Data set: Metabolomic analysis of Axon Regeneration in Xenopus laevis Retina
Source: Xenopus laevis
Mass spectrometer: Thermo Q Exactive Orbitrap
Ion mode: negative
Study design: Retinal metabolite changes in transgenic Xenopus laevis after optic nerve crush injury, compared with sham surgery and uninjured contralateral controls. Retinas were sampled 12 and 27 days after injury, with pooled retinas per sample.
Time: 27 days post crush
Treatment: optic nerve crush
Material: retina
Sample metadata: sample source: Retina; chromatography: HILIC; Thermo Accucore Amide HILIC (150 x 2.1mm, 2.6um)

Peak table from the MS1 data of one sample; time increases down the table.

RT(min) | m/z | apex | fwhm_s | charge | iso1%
2.30 | 115.0025 | 5.4e3 | 8 | - | -
2.30 | 104.9527 | 5.4e3 | 6 | - | -
2.30 | 226.8237 | 5.4e3 | 6 | - | -
2.30 | 197.9627 | 5.3e3 | 18 | - | -
2.30 | 124.9233 | 5.1e3 | 16 | - | -
2.30 | 207.9182 | 5.0e3 | 16 | - | -
2.30 | 188.9325 | 5.0e3 | 13 | - | -
2.30 | 118.9297 | 5.0e3 | 7 | - | -
2.30 | 265.8510 | 4.7e3 | 7 | - | -
2.30 | 253.8267 | 4.6e3 | 6 | - | -
2.30 | 836.5246 | 4.5e3 | 8 | 1 | 58
2.30 | 165.8357 | 4.3e3 | 6 | - | -
2.30 | 110.9327 | 4.3e3 | 7 | - | -
2.30 | 145.9408 | 4.2e3 | 8 | - | -
2.30 | 306.9667 | 4.2e3 | 9 | - | -
2.30 | 181.8993 | 3.9e3 | 25 | - | -
2.30 | 258.8191 | 3.6e3 | 35 | - | -
2.30 | 88.0028 | 3.5e3 | 8 | - | -
2.30 | 172.9406 | 3.5e3 | 7 | - | -
2.30 | 154.9228 | 3.0e3 | 7 | - | -
2.30 | 336.8592 | 2.6e3 | 8 | - | -
2.30 | 156.8766 | 2.4e3 | 13 | - | -
2.30 | 299.8663 | 2.4e3 | 12 | - | -
2.30 | 179.8407 | 2.3e3 | 14 | - | -
2.30 | 315.1159 | 2.2e3 | 19 | - | -
2.32 | 178.9766 | 1.4e4 | 17 | - | -
2.32 | 144.8940 | 1.0e4 | 31 | - | -
2.32 | 262.9761 | 8.0e3 | 57 | - | -
2.32 | 310.7335 | 6.1e3 | 10 | - | -
2.32 | 288.0878 | 4.3e3 | 10 | - | -
2.32 | 100.9027 | 3.4e3 | 25 | - | -
2.32 | 212.8343 | 2.8e3 | 16 | - | -
2.32 | 237.7953 | 2.4e3 | 16 | - | -
2.37 | 156.0558 | 8.1e3 | 6 | - | -
2.37 | 172.0933 | 4.6e3 | 5 | - | -
2.37 | 180.8778 | 4.4e3 | 12 | - | -
2.37 | 87.7139 | 2.7e3 | 27 | - | -
2.37 | 165.9022 | 2.5e3 | 37 | - | -
2.38 | 107.9927 | 3.6e4 | 6 | - | -
2.38 | 84.9499 | 2.7e4 | 9 | - | -
2.38 | 81.9769 | 2.4e3 | 13 | - | -
2.38 | 132.8626 | 2.2e3 | 16 | - | -
2.40 | 89.0231 | 3.3e3 | 17 | - | -
2.42 | 171.8312 | 2.2e3 | 14 | - | -
2.44 | 138.8591 | 3.8e4 | 5 | - | -
2.44 | 135.9700 | 1.8e4 | 6 | - | -
2.44 | 118.0135 | 1.5e4 | 12 | - | -
2.44 | 105.0181 | 8.4e3 | 8 | - | -
2.44 | 75.0074 | 3.3e3 | 6 | - | -
2.44 | 789.4039 | 2.4e3 | 22 | - | -
2.45 | 194.9881 | 1.6e4 | 13 | - | -
2.51 | 189.8575 | 4.9e4 | 6 | - | -
2.51 | 123.9010 | 4.9e4 | 10 | - | -
2.51 | 138.8592 | 4.2e4 | 4 | - | -
2.51 | 190.9279 | 4.2e4 | 4 | - | -
2.51 | 164.0040 | 2.7e4 | 9 | - | -
2.51 | 190.9999 | 2.5e4 | 16 | 1 | 6
2.51 | 135.9700 | 2.3e4 | 6 | - | -
2.51 | 159.8686 | 1.9e4 | 6 | - | -
2.51 | 300.0968 | 1.7e4 | 10 | - | -
2.51 | 125.8980 | 1.6e4 | 9 | - | -
2.51 | 172.0831 | 1.6e4 | 7 | - | -
2.51 | 105.9592 | 1.2e4 | 10 | - | -
2.51 | 138.0046 | 1.2e4 | 12 | - | -
2.51 | 172.0903 | 1.1e4 | 10 | - | -
2.51 | 146.9377 | 9.8e3 | 7 | - | -
2.51 | 214.8795 | 9.0e3 | 4 | - | -
2.51 | 191.8545 | 8.4e3 | 4 | - | -
2.51 | 178.8797 | 7.9e3 | 19 | - | -
2.51 | 199.8099 | 5.0e3 | 16 | - | -
2.51 | 286.0899 | 4.2e3 | 3 | - | -
2.51 | 197.8148 | 4.1e3 | 8 | - | -
2.51 | 172.0949 | 3.4e3 | 4 | - | -
2.51 | 160.8383 | 3.3e3 | 6 | - | -
2.51 | 384.1607 | 2.5e3 | 10 | - | -
2.52 | 194.9881 | 2.2e4 | 10 | - | -
2.52 | 135.0302 | 7.6e3 | 8 | - | -
2.52 | 148.9056 | 2.8e3 | 5 | - | -
2.54 | 197.8022 | 8.4e3 | 5 | - | -
2.56 | 288.0879 | 3.0e3 | 10 | - | -
2.58 | 80.9735 | 4.3e4 | 5 | - | -
2.58 | 172.0833 | 1.5e4 | 10 | - | -
2.58 | 172.1098 | 2.2e3 | 15 | - | -
2.61 | 190.9279 | 3.3e4 | 7 | - | -
2.61 | 164.0040 | 2.7e4 | 8 | - | -
2.61 | 197.8023 | 1.3e4 | 13 | - | -
2.61 | 195.8055 | 7.9e3 | 22 | - | -
2.63 | 107.9927 | 3.5e4 | 3 | - | -
2.63 | 118.0134 | 8.4e3 | 3 | - | -
2.70 | 107.9927 | 4.8e4 | 6 | - | -
2.70 | 129.9747 | 2.2e4 | 3 | - | -
2.70 | 105.9592 | 1.3e4 | 6 | - | -
2.70 | 130.9556 | 8.1e3 | 7 | - | -
2.70 | 192.9283 | 7.2e3 | 6 | - | -
2.70 | 177.8441 | 6.6e3 | 5 | - | -
2.70 | 115.0025 | 6.3e3 | 6 | - | -
2.70 | 181.8367 | 5.4e3 | 7 | - | -
2.70 | 267.9530 | 4.9e3 | 5 | - | -
2.70 | 81.9769 | 4.3e3 | 7 | - | -
2.70 | 257.0466 | 3.9e3 | 6 | - | -
2.70 | 834.5086 | 3.1e3 | 9 | - | -
2.70 | 150.0022 | 3.0e3 | 5 | - | -
2.70 | 172.0782 | 2.6e3 | 29 | - | -
2.70 | 195.8006 | 2.2e3 | 28 | - | -
2.72 | 137.0081 | 4.1e4 | 5 | - | -
2.72 | 157.8716 | 3.0e4 | 6 | - | -
2.72 | 328.1281 | 3.0e4 | 7 | 1 | 15
2.72 | 209.8333 | 2.8e4 | 6 | - | -
2.72 | 248.9605 | 2.5e4 | 5 | - | -
2.72 | 336.0780 | 2.5e4 | 7 | 1 | 17
2.72 | 300.0969 | 2.3e4 | 7 | - | -
2.72 | 259.8164 | 2.2e4 | 6 | - | -
2.72 | 190.9999 | 2.2e4 | 9 | - | -
2.72 | 194.9881 | 2.1e4 | 5 | - | -
2.72 | 118.0134 | 1.9e4 | 5 | - | -
2.72 | 314.1125 | 1.8e4 | 5 | 1 | 17
2.72 | 178.8148 | 1.8e4 | 5 | - | -
2.72 | 172.0910 | 1.7e4 | 18 | - | -
2.72 | 174.0940 | 1.6e4 | 7 | - | -
2.72 | 316.9480 | 1.6e4 | 5 | - | -
2.72 | 125.8992 | 1.5e4 | 6 | - | -
2.72 | 232.1090 | 1.5e4 | 6 | - | -
2.72 | 172.8671 | 1.4e4 | 6 | - | -
2.72 | 155.9697 | 1.4e4 | 5 | - | -
2.72 | 156.0558 | 1.2e4 | 7 | - | -
2.72 | 325.1845 | 1.0e4 | 6 | - | -
2.72 | 159.8685 | 1.0e4 | 4 | - | -
2.72 | 249.0993 | 9.5e3 | 7 | - | -
2.72 | 171.0071 | 8.9e3 | 6 | - | -
2.72 | 162.9020 | 8.8e3 | 7 | - | -
2.72 | 264.9345 | 8.5e3 | 5 | - | -
2.72 | 273.8274 | 8.4e3 | 6 | - | -
2.72 | 119.9459 | 7.9e3 | 7 | - | -
2.72 | 270.0653 | 7.7e3 | 5 | - | -
2.72 | 275.8243 | 7.6e3 | 6 | - | -
2.72 | 107.9846 | 7.1e3 | 5 | - | -
2.72 | 221.8521 | 7.0e3 | 9 | - | -
2.72 | 264.1356 | 6.4e3 | 22 | - | -
2.72 | 318.0872 | 6.3e3 | 6 | - | -
2.72 | 214.8795 | 6.3e3 | 7 | - | -
2.72 | 215.8681 | 5.5e3 | 6 | - | -
2.72 | 170.9434 | 5.4e3 | 7 | - | -
2.72 | 152.9246 | 5.3e3 | 5 | - | -
2.72 | 118.9296 | 5.0e3 | 8 | - | -
2.72 | 339.2001 | 4.7e3 | 5 | - | -
2.72 | 245.9473 | 4.6e3 | 6 | - | -
2.72 | 131.0352 | 4.5e3 | 13 | - | -
2.72 | 408.1790 | 4.5e3 | 7 | - | -
2.72 | 245.7524 | 4.4e3 | 7 | - | -
2.72 | 252.1088 | 4.2e3 | 5 | - | -
2.72 | 145.9408 | 4.1e3 | 12 | - | -
2.72 | 98.9056 | 3.9e3 | 6 | - | -
2.72 | 256.8219 | 3.6e3 | 12 | - | -
2.72 | 179.8396 | 3.5e3 | 13 | - | -
2.72 | 87.7109 | 3.5e3 | 7 | - | -
2.72 | 217.8652 | 3.0e3 | 19 | - | -
2.72 | 98.9478 | 2.7e3 | 16 | - | -
2.72 | 148.9516 | 2.6e3 | 5 | - | -
2.72 | 87.7118 | 2.5e3 | 7 | - | -
2.72 | 140.9118 | 2.3e3 | 9 | - | -
2.72 | 428.1217 | 2.2e3 | 19 | - | -
2.73 | 381.1603 | 4.9e4 | 6 | 1 | 19
2.73 | 128.9585 | 4.8e4 | 5 | - | -
2.73 | 421.2270 | 4.8e4 | 7 | 1 | 23
2.73 | 386.0749 | 4.5e4 | 7 | 1 | 14
2.73 | 180.9724 | 4.3e4 | 5 | - | -
2.73 | 123.9010 | 4.1e4 | 6 | - | -
2.73 | 391.1892 | 3.8e4 | 7 | - | -
2.73 | 138.8591 | 3.7e4 | 3 | - | -
2.73 | 135.9700 | 3.4e4 | 6 | - | -
2.73 | 164.0040 | 3.1e4 | 5 | - | -
2.73 | 144.9909 | 3.0e4 | 27 | - | -
2.73 | 158.8458 | 2.8e4 | 5 | - | -
2.73 | 170.8701 | 2.7e4 | 5 | - | -
2.73 | 218.8168 | 2.4e4 | 7 | - | -
2.73 | 189.9310 | 2.3e4 | 6 | - | -
2.73 | 231.9315 | 2.3e4 | 5 | - | -
2.73 | 220.8140 | 2.2e4 | 7 | - | -
2.73 | 157.8702 | 2.2e4 | 5 | - | -
2.73 | 129.9748 | 2.2e4 | 3 | - | -
2.73 | 172.0833 | 2.0e4 | 9 | - | -
2.73 | 345.1835 | 2.0e4 | 7 | 1 | 24
2.73 | 235.9259 | 1.9e4 | 6 | - | -
2.73 | 206.0124 | 1.8e4 | 26 | - | -
2.73 | 146.9377 | 1.7e4 | 5 | - | -
2.73 | 125.8980 | 1.5e4 | 5 | - | -
2.73 | 176.8166 | 1.5e4 | 6 | - | -
2.73 | 118.0035 | 1.5e4 | 38 | - | -
2.73 | 250.1117 | 1.4e4 | 21 | - | -
2.73 | 138.0046 | 1.4e4 | 8 | - | -
2.73 | 260.1406 | 1.3e4 | 12 | - | -
2.73 | 224.8266 | 1.3e4 | 5 | - | -
2.73 | 298.0965 | 1.3e4 | 6 | 1 | 17
2.73 | 181.0361 | 1.2e4 | 5 | - | -
2.73 | 298.9431 | 1.2e4 | 24 | - | -
2.73 | 222.0800 | 1.2e4 | 26 | - | -
2.73 | 246.1248 | 1.2e4 | 7 | 1 | 18
2.73 | 231.0708 | 1.1e4 | 5 | - | -
2.73 | 307.9608 | 1.1e4 | 6 | - | -
2.73 | 182.8961 | 1.1e4 | 8 | - | -
2.73 | 114.0163 | 1.1e4 | 6 | - | -
2.73 | 191.8546 | 1.1e4 | 5 | - | -
2.73 | 236.0958 | 1.0e4 | 30 | - | -
2.73 | 277.1307 | 9.6e3 | 6 | 1 | 26
2.73 | 222.8111 | 9.3e3 | 6 | - | -
2.73 | 179.9021 | 8.9e3 | 6 | - | -
2.73 | 263.1151 | 8.3e3 | 5 | - | -
2.73 | 287.0782 | 8.2e3 | 6 | - | -
2.73 | 146.9650 | 8.1e3 | 7 | - | -
2.73 | 352.0729 | 8.0e3 | 7 | - | -
2.73 | 185.8651 | 8.0e3 | 5 | - | -
2.73 | 384.9357 | 7.7e3 | 5 | - | -
2.73 | 117.0182 | 7.7e3 | 6 | - | -
2.73 | 196.9464 | 7.4e3 | 5 | - | -
2.73 | 209.0613 | 7.2e3 | 7 | - | -
2.73 | 203.8439 | 7.1e3 | 5 | - | -
2.73 | 219.8550 | 7.1e3 | 7 | - | -
2.73 | 311.1688 | 6.9e3 | 7 | - | -
2.73 | 121.0032 | 6.9e3 | 35 | - | -
2.73 | 284.0810 | 6.7e3 | 5 | - | -
2.73 | 157.9667 | 6.7e3 | 6 | - | -
2.73 | 173.0936 | 6.6e3 | 27 | - | -
2.73 | 236.0806 | 6.2e3 | 6 | - | -
2.73 | 436.0718 | 6.1e3 | 5 | - | -
2.73 | 249.9421 | 5.7e3 | 7 | - | -
2.73 | 161.8490 | 5.6e3 | 7 | - | -
2.73 | 174.0877 | 5.6e3 | 6 | - | -
2.73 | 163.8461 | 5.6e3 | 6 | - | -
2.73 | 167.9310 | 5.6e3 | 5 | - | -
2.73 | 126.8799 | 5.4e3 | 5 | - | -
2.73 | 225.8971 | 5.3e3 | 6 | - | -
2.73 | 104.9527 | 5.3e3 | 5 | - | -
2.73 | 172.0935 | 5.1e3 | 6 | - | -
2.73 | 258.9160 | 5.0e3 | 5 | - | -
2.73 | 423.2075 | 4.8e3 | 7 | - | -
2.73 | 89.0231 | 4.6e3 | 4 | - | -
2.73 | 211.8305 | 4.6e3 | 5 | - | -
2.73 | 150.9406 | 4.5e3 | 8 | - | -
2.73 | 432.0967 | 4.3e3 | 6 | - | -
2.73 | 261.8133 | 4.0e3 | 5 | - | -
2.73 | 238.9316 | 4.0e3 | 4 | - | -
2.73 | 265.1481 | 3.7e3 | 10 | - | -
2.73 | 145.9488 | 3.6e3 | 10 | - | -
2.73 | 117.0195 | 3.6e3 | 13 | - | -
2.73 | 173.0042 | 3.4e3 | 7 | - | -
2.73 | 87.7138 | 3.3e3 | 9 | - | -
2.73 | 468.0777 | 3.3e3 | 6 | - | -
2.73 | 126.9039 | 3.0e3 | 14 | - | -
2.73 | 131.0340 | 2.9e3 | 26 | - | -
2.73 | 309.0666 | 2.9e3 | 16 | - | -
2.73 | 287.1515 | 2.7e3 | 39 | - | -
2.73 | 790.5399 | 2.6e3 | 7 | - | -
2.73 | 536.0650 | 2.6e3 | 21 | - | -
2.73 | 156.9956 | 2.6e3 | 10 | - | -
2.73 | 299.8661 | 2.5e3 | 5 | - | -
2.73 | 409.1917 | 2.5e3 | 18 | - | -
2.73 | 459.1768 | 2.5e3 | 8 | - | -
2.73 | 297.1532 | 2.5e3 | 10 | - | -
2.75 | 187.8608 | 3.0e4 | 7 | - | -
2.75 | 168.9886 | 2.2e4 | 85 | - | -
2.75 | 262.9761 | 1.1e4 | 28 | - | -
2.75 | 433.2361 | 4.2e3 | 27 | - | -
2.75 | 131.9892 | 3.5e3 | 6 | - | -
2.75 | 484.2641 | 2.2e3 | 21 | - | -
2.77 | 112.9815 | 5.2e3 | 8 | - | -
2.82 | 162.8403 | 2.2e3 | 8 | - | -
2.84 | 190.9279 | 4.8e4 | 4 | - | -
2.84 | 189.8575 | 4.4e4 | 3 | - | -
2.84 | 180.9724 | 4.0e4 | 4 | - | -
2.84 | 257.8193 | 3.9e4 | 4 | - | -
2.84 | 255.8222 | 3.9e4 | 5 | - | -
2.84 | 128.9586 | 3.8e4 | 4 | - | -
2.84 | 186.0014 | 3.7e4 | 5 | - | -
2.84 | 135.0302 | 3.4e4 | 4 | - | -
2.84 | 135.9700 | 2.7e4 | 4 | - | -
2.84 | 248.9605 | 2.6e4 | 4 | - | -
2.84 | 138.8592 | 2.4e4 | 4 | - | -
2.84 | 164.0040 | 2.4e4 | 6 | - | -
2.84 | 180.8990 | 2.2e4 | 4 | - | -
2.84 | 137.0082 | 2.2e4 | 4 | - | -
2.84 | 197.8129 | 1.6e4 | 5 | - | -
2.84 | 170.8701 | 1.5e4 | 4 | - | -
2.84 | 129.9748 | 1.4e4 | 4 | - | -
2.84 | 259.8165 | 1.4e4 | 4 | - | -
2.84 | 316.9482 | 1.3e4 | 4 | - | -
2.84 | 153.9913 | 1.3e4 | 32 | - | -
2.84 | 258.9848 | 1.1e4 | 35 | - | -
2.84 | 159.8685 | 1.1e4 | 6 | - | -
2.84 | 114.9887 | 1.0e4 | 35 | - | -
2.84 | 138.0046 | 1.0e4 | 19 | - | -
2.84 | 102.9556 | 1.0e4 | 5 | - | -
2.84 | 277.1308 | 1.0e4 | 12 | - | -
2.84 | 114.0163 | 8.8e3 | 12 | - | -
2.84 | 273.8273 | 8.3e3 | 4 | - | -
2.84 | 594.3225 | 8.3e3 | 19 | - | -
2.84 | 325.1845 | 8.2e3 | 12 | - | -
2.84 | 135.0037 | 8.2e3 | 5 | - | -
2.84 | 249.0993 | 8.1e3 | 10 | - | -
2.84 | 219.8550 | 7.6e3 | 4 | - | -
2.84 | 275.8242 | 7.6e3 | 12 | - | -
2.84 | 191.8546 | 7.2e3 | 5 | - | -
2.84 | 311.1689 | 6.7e3 | 12 | - | -
2.84 | 219.0904 | 6.0e3 | 15 | - | -
2.84 | 135.0190 | 5.9e3 | 12 | - | -
2.84 | 518.0746 | 5.4e3 | 17 | - | -
2.84 | 180.9887 | 5.3e3 | 44 | - | -
2.84 | 157.8622 | 4.1e3 | 14 | - | -
2.84 | 243.7956 | 3.9e3 | 4 | - | -
2.84 | 172.1101 | 3.0e3 | 14 | - | -
2.84 | 150.0023 | 2.5e3 | 6 | - | -
2.84 | 197.7702 | 2.5e3 | 13 | - | -
2.84 | 172.1474 | 2.5e3 | 6 | - | -
2.84 | 197.8361 | 2.4e3 | 12 | - | -
2.86 | 178.9766 | 2.0e4 | 41 | - | -
2.86 | 392.1925 | 1.1e4 | 10 | - | -
2.86 | 288.0875 | 3.9e3 | 9 | - | -
2.86 | 789.4158 | 3.0e3 | 34 | - | -
2.86 | 224.9825 | 3.0e3 | 19 | - | -
2.86 | 345.9826 | 2.3e3 | 36 | - | -
2.89 | 112.9814 | 5.5e3 | 12 | - | -
2.89 | 245.9887 | 3.8e3 | 40 | - | -
2.91 | 113.9878 | 4.4e4 | 44 | - | -
2.91 | 144.9909 | 3.4e4 | 21 | - | -
2.91 | 194.9881 | 2.4e4 | 21 | - | -
2.91 | 344.9792 | 2.1e4 | 60 | - | -
2.91 | 294.9823 | 1.4e4 | 45 | - | -
2.91 | 182.9879 | 7.8e3 | 26 | - | -
2.91 | 259.0011 | 7.5e3 | 44 | - | -
2.91 | 362.9699 | 5.9e3 | 34 | - | -
2.91 | 226.9782 | 3.1e3 | 31 | - | -
2.93 | 139.0010 | 4.5e4 | 5 | - | -
2.93 | 68.9944 | 4.0e4 | 41 | - | -
2.93 | 135.0302 | 3.3e4 | 7 | - | -
2.93 | 203.7986 | 2.7e4 | 27 | - | -
2.93 | 135.9699 | 2.7e4 | 5 | - | -
2.93 | 197.8121 | 2.3e4 | 8 | - | -
2.93 | 195.8053 | 1.8e4 | 4 | - | -
2.93 | 156.0558 | 1.7e4 | 9 | - | -
2.93 | 105.9592 | 1.2e4 | 6 | - | -
2.93 | 228.9939 | 1.2e4 | 19 | - | -
2.93 | 321.1028 | 1.1e4 | 12 | - | -
2.93 | 368.0841 | 9.4e3 | 10 | - | -
2.93 | 110.9989 | 9.1e3 | 31 | - | -
2.93 | 270.0653 | 9.0e3 | 19 | - | -
2.93 | 177.8440 | 7.1e3 | 6 | - | -
2.93 | 128.9319 | 5.9e3 | 24 | - | -
2.93 | 346.1869 | 5.6e3 | 10 | - | -
2.93 | 300.0313 | 5.2e3 | 5 | - | -
2.93 | 220.0999 | 5.0e3 | 9 | - | -
2.93 | 245.7926 | 4.4e3 | 13 | - | -
2.93 | 236.0805 | 4.1e3 | 15 | - | -
2.93 | 419.2206 | 3.8e3 | 14 | - | -
2.93 | 335.9987 | 3.7e3 | 10 | - | -
2.93 | 238.0929 | 3.5e3 | 6 | - | -
2.93 | 272.0623 | 3.3e3 | 19 | - | -
2.93 | 188.8970 | 3.3e3 | 6 | - | -
2.93 | 301.1002 | 3.3e3 | 16 | - | -
2.93 | 302.0284 | 3.2e3 | 23 | - | -
2.93 | 210.0710 | 3.1e3 | 9 | - | -
2.93 | 498.2800 | 2.7e3 | 18 | - | -
2.93 | 124.9539 | 2.6e3 | 25 | - | -
2.93 | 395.1757 | 2.5e3 | 16 | - | -
2.93 | 158.0714 | 2.4e3 | 12 | - | -
2.94 | 382.1636 | 1.3e4 | 12 | - | -
2.94 | 312.9731 | 7.2e3 | 27 | - | -
2.94 | 130.9915 | 3.2e3 | 35 | - | -
2.94 | 195.8179 | 3.1e3 | 16 | - | -
2.96 | 180.9724 | 4.9e4 | 5 | - | -
2.96 | 173.0844 | 4.5e4 | 13 | 1 | 11
2.96 | 157.8716 | 4.5e4 | 12 | - | -
2.96 | 221.8002 | 3.8e4 | 22 | - | -
2.96 | 138.8591 | 3.4e4 | 6 | - | -
2.96 | 248.9605 | 3.3e4 | 5 | - | -
2.96 | 223.7983 | 3.2e4 | 23 | 1 | 24
2.96 | 157.8703 | 2.5e4 | 17 | - | -
2.96 | 197.8028 | 2.4e4 | 13 | - | -
2.96 | 125.8992 | 2.1e4 | 19 | - | -
2.96 | 197.8036 | 2.0e4 | 8 | - | -
2.96 | 189.9309 | 1.9e4 | 6 | - | -
2.96 | 418.0812 | 1.9e4 | 15 | - | -
2.96 | 125.8980 | 1.8e4 | 10 | - | -
2.96 | 129.9747 | 1.7e4 | 5 | - | -
2.96 | 178.8148 | 1.5e4 | 12 | - | -
2.96 | 316.9480 | 1.4e4 | 6 | - | -
2.96 | 172.8671 | 1.4e4 | 6 | - | -
2.96 | 307.9607 | 1.4e4 | 6 | - | -
2.96 | 146.9377 | 1.3e4 | 7 | - | -
2.96 | 305.9634 | 1.3e4 | 13 | - | -
2.96 | 176.8166 | 1.1e4 | 12 | - | -
2.96 | 264.9344 | 9.8e3 | 8 | - | -
2.96 | 214.8796 | 8.5e3 | 6 | - | -
2.96 | 179.9021 | 8.5e3 | 6 | - | -
2.96 | 127.8962 | 8.3e3 | 7 | - | -
2.96 | 182.8960 | 7.9e3 | 8 | - | -
2.96 | 384.9357 | 7.9e3 | 6 | - | -
2.96 | 146.9650 | 6.6e3 | 6 | - | -
2.96 | 172.0935 | 6.3e3 | 20 | - | -
2.96 | 119.9459 | 6.1e3 | 13 | - | -
2.96 | 115.0025 | 6.1e3 | 12 | - | -
2.96 | 221.8521 | 6.0e3 | 9 | - | -
